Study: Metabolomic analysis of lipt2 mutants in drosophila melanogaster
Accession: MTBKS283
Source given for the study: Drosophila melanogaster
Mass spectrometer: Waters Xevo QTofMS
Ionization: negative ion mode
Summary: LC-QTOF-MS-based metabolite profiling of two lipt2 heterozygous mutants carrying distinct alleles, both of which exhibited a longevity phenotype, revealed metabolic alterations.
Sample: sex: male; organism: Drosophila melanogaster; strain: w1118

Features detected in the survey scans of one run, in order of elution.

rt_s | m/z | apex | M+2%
665 | 87.044 | 4.1e0 | -
665 | 121.029 | 3.0e0 | -
665 | 148.063 | 2.0e0 | -
668 | 91.004 | 7.1e0 | -
668 | 143.251 | 2.0e0 | -
669 | 128.963 | 1.3e1 | -
669 | 102.954 | 5.1e0 | -
669 | 130.946 | 5.1e0 | -
670 | 70.950 | 3.0e0 | -
671 | 398.315 | 7.1e0 | -
673 | 154.089 | 5.0e0 | -
675 | 96.967 | 9.9e0 | -
675 | 87.040 | 5.1e0 | -
675 | 60.017 | 1.2e1 | -
675 | 158.992 | 1.1e1 | -
676 | 142.454 | 3.0e0 | -
677 | 104.958 | 3.0e0 | -
678 | 187.017 | 4.1e0 | -
679 | 128.007 | 6.1e0 | -
681 | 121.034 | 4.1e0 | -
682 | 142.485 | 2.0e0 | -
682 | 89.019 | 7.1e0 | -
683 | 120.042 | 7.1e0 | -
683 | 90.999 | 5.1e0 | -
684 | 103.044 | 4.1e0 | -
684 | 100.936 | 4.1e0 | -
684 | 144.977 | 4.1e0 | -
685 | 128.957 | 1.2e1 | -
686 | 96.968 | 7.1e0 | -
686 | 89.027 | 9.1e0 | -
686 | 61.018 | 3.0e0 | -
686 | 114.006 | 3.0e0 | -
687 | 87.046 | 6.1e0 | -
688 | 155.071 | 1.1e1 | -
689 | 240.969 | 5.1e0 | -
689 | 118.965 | 3.0e0 | -
689 | 91.005 | 6.5e0 | -
689 | 238.996 | 2.0e0 | -
690 | 383.292 | 6.1e0 | -
691 | 128.961 | 1.3e1 | -
691 | 143.082 | 4.1e0 | -
691 | 103.033 | 2.0e0 | -
693 | 72.945 | 3.0e0 | -
693 | 60.016 | 1.1e1 | -
693 | 155.000 | 4.1e0 | -
695 | 116.972 | 5.1e0 | -
695 | 70.950 | 4.1e0 | -
696 | 125.044 | 8.1e0 | -
696 | 128.001 | 7.1e0 | -
697 | 143.981 | 3.0e0 | -
698 | 212.977 | 6.1e0 | -
698 | 91.006 | 5.1e0 | -
699 | 168.985 | 7.9e0 | -
700 | 194.990 | 3.0e0 | -
700 | 209.000 | 5.1e0 | -
701 | 105.023 | 4.1e0 | -
702 | 144.971 | 4.1e0 | -
703 | 72.944 | 3.0e0 | -
703 | 142.025 | 1.4e1 | -
703 | 201.024 | 6.1e0 | -
703 | 157.994 | 5.1e0 | -
704 | 128.959 | 1.2e1 | -
704 | 102.953 | 9.1e0 | -
704 | 171.102 | 7.2e0 | -
704 | 219.007 | 3.0e0 | -
705 | 128.003 | 1.2e1 | -
705 | 221.000 | 3.0e0 | -
705 | 135.040 | 2.0e0 | -
706 | 158.087 | 3.0e0 | -
707 | 96.964 | 5.1e0 | -
708 | 188.974 | 8.1e0 | -
708 | 180.971 | 5.1e0 | -
709 | 168.989 | 9.1e0 | -
709 | 102.960 | 5.1e0 | -
710 | 201.022 | 8.1e0 | -
712 | 228.151 | 1.1e1 | -
714 | 89.027 | 1.3e1 | -
714 | 118.973 | 4.1e0 | -
714 | 102.955 | 1.1e1 | -
714 | 70.947 | 4.4e0 | -
714 | 113.985 | 3.0e0 | -
715 | 116.973 | 9.1e0 | -
715 | 105.017 | 6.1e0 | -
715 | 209.000 | 4.1e0 | -
716 | 253.055 | 2.0e0 | -
717 | 179.057 | 4.1e0 | -
718 | 179.047 | 4.1e0 | -
719 | 130.944 | 6.1e0 | -
719 | 92.930 | 3.0e0 | -
719 | 128.960 | 1.2e1 | -
720 | 157.086 | 8.1e0 | -
721 | 158.986 | 1.3e1 | -
721 | 129.088 | 4.3e0 | -
722 | 170.078 | 4.1e0 | -
723 | 156.106 | 7.6e0 | -
724 | 155.072 | 1.3e1 | -
724 | 226.146 | 3.4e0 | -
724 | 223.012 | 9.0e0 | -
724 | 111.080 | 4.1e0 | -
724 | 220.998 | 3.0e0 | -
724 | 96.044 | 2.0e0 | -
725 | 116.967 | 5.1e0 | -
725 | 118.971 | 3.0e0 | -
726 | 70.944 | 4.8e0 | -
726 | 121.026 | 3.0e0 | -
726 | 212.983 | 8.1e0 | -
726 | 157.991 | 5.1e0 | -
727 | 102.958 | 8.1e0 | -
728 | 105.025 | 3.0e0 | -
729 | 383.313 | 7.1e0 | -
730 | 272.187 | 1.2e1 | -
731 | 60.017 | 1.1e1 | -
732 | 158.990 | 9.7e0 | -
733 | 272.193 | 1.1e1 | -
734 | 125.041 | 6.1e0 | -
734 | 104.952 | 2.0e0 | -
735 | 128.962 | 1.3e1 | -
735 | 212.979 | 6.1e0 | -
735 | 91.007 | 5.1e0 | -
737 | 72.945 | 4.1e0 | -
738 | 157.093 | 7.1e0 | -
738 | 60.145 | 3.0e0 | -
738 | 393.122 | 1.1e1 | -
738 | 209.173 | 4.1e0 | -
738 | 115.082 | 3.0e0 | -
740 | 100.930 | 9.5e0 | -
740 | 156.091 | 6.1e0 | -
740 | 129.010 | 5.1e0 | -
741 | 128.008 | 9.1e0 | -
741 | 142.530 | 2.0e0 | -
742 | 101.028 | 4.1e0 | -
743 | 182.988 | 7.1e0 | -
745 | 60.019 | 9.7e0 | -
746 | 102.954 | 1.1e1 | -
747 | 91.003 | 9.5e0 | -
747 | 276.994 | 3.0e0 | -
747 | 89.022 | 1.0e1 | -
747 | 100.934 | 1.0e1 | -
747 | 130.945 | 9.1e0 | -
747 | 118.974 | 3.0e0 | -
747 | 60.050 | 2.0e0 | -
749 | 105.016 | 5.1e0 | -
749 | 305.029 | 3.0e0 | -
750 | 161.081 | 2.0e0 | -
751 | 128.963 | 1.3e1 | -
752 | 242.142 | 6.1e0 | -
753 | 89.023 | 1.3e1 | -
753 | 128.001 | 9.4e0 | -
753 | 212.069 | 6.1e0 | -
754 | 144.969 | 5.1e0 | -
755 | 158.991 | 1.1e1 | -
755 | 155.072 | 1.0e1 | -
756 | 60.017 | 9.1e0 | -
756 | 102.957 | 7.1e0 | -
756 | 96.965 | 3.0e0 | -
757 | 212.976 | 5.1e0 | -
758 | 223.023 | 8.1e0 | -
760 | 155.069 | 9.1e0 | -
760 | 130.946 | 7.1e0 | -
761 | 61.018 | 3.0e0 | -
763 | 103.040 | 4.1e0 | -
764 | 198.150 | 1.2e1 | -
764 | 60.020 | 9.1e0 | -
765 | 182.987 | 1.3e1 | -
765 | 144.978 | 5.1e0 | -
766 | 116.976 | 8.1e0 | -
766 | 129.096 | 4.1e0 | -
766 | 289.174 | 3.0e0 | -
767 | 202.989 | 7.8e0 | -
768 | 105.023 | 5.1e0 | -
768 | 70.948 | 5.1e0 | -
772 | 101.025 | 8.1e0 | -
772 | 111.081 | 7.1e0 | -
772 | 155.064 | 9.5e0 | -
772 | 72.943 | 4.1e0 | -
775 | 100.933 | 6.1e0 | -
775 | 87.045 | 6.4e0 | -
775 | 73.029 | 4.1e0 | -
778 | 182.990 | 1.1e1 | -
779 | 102.958 | 6.1e0 | -
779 | 99.003 | 5.1e0 | -
779 | 142.233 | 3.0e0 | -
780 | 128.006 | 6.1e0 | -
780 | 70.946 | 4.1e0 | -
780 | 129.974 | 2.0e0 | -
782 | 91.003 | 7.1e0 | -
782 | 148.062 | 5.1e0 | -
783 | 158.989 | 1.0e1 | -
784 | 171.071 | 3.0e0 | -
784 | 91.007 | 6.4e0 | -
785 | 156.104 | 1.1e1 | -
786 | 223.023 | 1.0e1 | -
786 | 209.008 | 8.1e0 | -
786 | 87.046 | 5.1e0 | -
786 | 194.998 | 4.1e0 | -
786 | 155.069 | 8.1e0 | -
786 | 154.088 | 4.1e0 | -
786 | 199.131 | 3.0e0 | -
787 | 182.992 | 1.3e1 | -
787 | 120.033 | 6.1e0 | -
